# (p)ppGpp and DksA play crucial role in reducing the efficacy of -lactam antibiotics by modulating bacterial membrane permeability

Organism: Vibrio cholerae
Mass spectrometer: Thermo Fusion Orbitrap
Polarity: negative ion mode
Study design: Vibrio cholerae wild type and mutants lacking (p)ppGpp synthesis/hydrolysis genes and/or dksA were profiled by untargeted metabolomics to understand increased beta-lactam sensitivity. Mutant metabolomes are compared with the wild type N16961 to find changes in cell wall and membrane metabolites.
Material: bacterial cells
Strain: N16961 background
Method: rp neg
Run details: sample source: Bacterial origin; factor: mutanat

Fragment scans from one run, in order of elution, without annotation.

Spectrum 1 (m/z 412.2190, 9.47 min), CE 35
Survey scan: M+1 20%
```
mz 58.9210 intens 281
mz 61.9880 intens 537
mz 73.9997 intens 335
mz 83.0451 intens 293
mz 118.9922 intens 1000
mz 131.0457 intens 310
mz 154.9917 intens 352
mz 163.9284 intens 362
mz 178.1303 intens 320
mz 195.2179 intens 284
mz 216.9901 intens 318
mz 266.9857 intens 363
mz 292.9837 intens 325
mz 296.8106 intens 285
mz 306.9809 intens 503
mz 312.9900 intens 467
mz 332.9976 intens 523
mz 352.9844 intens 514
mz 358.6917 intens 334
mz 407.9953 intens 298
```

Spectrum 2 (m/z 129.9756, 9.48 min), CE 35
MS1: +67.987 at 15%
```
mz 61.9881 intens 1000
```

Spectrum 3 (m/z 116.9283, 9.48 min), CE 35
```
mz 51.0420 intens 46
mz 55.9735 intens 42
mz 68.9530 intens 46
mz 73.0290 intens 142
mz 85.9890 intens 53
mz 99.9255 intens 1000
mz 100.9255 intens 69
mz 116.9283 intens 775
```

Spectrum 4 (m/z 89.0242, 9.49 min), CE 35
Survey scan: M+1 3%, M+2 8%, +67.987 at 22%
```
mz 50.5842 intens 170
mz 73.7545 intens 186
mz 89.0241 intens 1000
```

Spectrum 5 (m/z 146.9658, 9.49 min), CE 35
```
mz 61.9881 intens 1000
```

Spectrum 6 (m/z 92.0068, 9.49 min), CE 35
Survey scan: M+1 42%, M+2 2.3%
```
mz 58.5908 intens 963
mz 60.2739 intens 928
mz 62.6027 intens 830
mz 66.7557 intens 1000
mz 77.2819 intens 980
```

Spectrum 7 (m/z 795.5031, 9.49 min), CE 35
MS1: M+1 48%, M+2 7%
```
mz 60.0359 intens 22
mz 181.2016 intens 24
mz 265.7419 intens 22
mz 300.3729 intens 27
mz 329.3885 intens 25
mz 374.2448 intens 1000
mz 394.2600 intens 25
mz 491.1466 intens 23
mz 691.1011 intens 26
```

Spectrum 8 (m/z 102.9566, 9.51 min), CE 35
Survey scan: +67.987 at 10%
```
mz 51.3979 intens 1000
mz 51.9439 intens 848
mz 52.7249 intens 973
mz 55.3599 intens 882
mz 61.2975 intens 875
mz 69.6083 intens 892
mz 73.0825 intens 911
mz 78.9696 intens 785
mz 85.4231 intens 900
```

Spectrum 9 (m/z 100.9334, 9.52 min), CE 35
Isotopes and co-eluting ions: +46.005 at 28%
```
mz 51.8849 intens 861
mz 53.5492 intens 952
mz 58.9180 intens 902
mz 61.5703 intens 928
mz 62.4570 intens 916
mz 89.8648 intens 1000
```

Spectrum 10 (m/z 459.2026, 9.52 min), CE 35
```
mz 61.9879 intens 300
mz 71.0008 intens 60
mz 82.9537 intens 79
mz 92.9952 intens 70
mz 119.9467 intens 319
mz 126.9497 intens 60
mz 129.9754 intens 76
mz 154.9922 intens 153
mz 155.9417 intens 82
mz 171.0907 intens 68
mz 192.9890 intens 76
mz 204.9884 intens 75
mz 231.8602 intens 73
mz 252.9893 intens 79
mz 284.0709 intens 72
mz 290.9864 intens 75
mz 304.9828 intens 191
mz 322.0039 intens 86
mz 332.9791 intens 88
mz 354.9795 intens 1000
mz 355.9833 intens 147
mz 374.9864 intens 316
mz 378.9811 intens 162
mz 388.9335 intens 72
mz 398.9898 intens 73
```

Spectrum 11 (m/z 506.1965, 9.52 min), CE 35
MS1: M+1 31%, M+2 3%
```
mz 61.9879 intens 86
mz 100.9333 intens 1000
mz 101.9333 intens 41
mz 105.0580 intens 21
mz 112.9854 intens 30
mz 130.9439 intens 641
mz 213.8472 intens 24
mz 244.7426 intens 22
mz 254.9871 intens 20
mz 266.9867 intens 33
mz 280.9826 intens 23
mz 283.0003 intens 24
mz 302.9850 intens 20
mz 316.9832 intens 24
mz 318.9817 intens 22
mz 341.9862 intens 69
mz 377.1976 intens 21
mz 380.9770 intens 26
mz 433.1327 intens 28
```

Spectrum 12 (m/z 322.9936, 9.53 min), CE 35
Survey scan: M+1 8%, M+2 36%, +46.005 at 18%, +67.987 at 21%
```
mz 61.9879 intens 340
mz 68.8858 intens 112
mz 92.9953 intens 129
mz 96.9598 intens 145
mz 102.9565 intens 187
mz 119.9466 intens 347
mz 122.1219 intens 120
mz 178.9924 intens 171
mz 190.9490 intens 117
mz 192.9897 intens 139
mz 198.9988 intens 267
mz 216.9891 intens 662
mz 239.0000 intens 122
mz 254.9864 intens 397
mz 257.1409 intens 134
mz 279.2693 intens 360
mz 282.9813 intens 1000
mz 302.9878 intens 186
mz 305.2122 intens 469
```
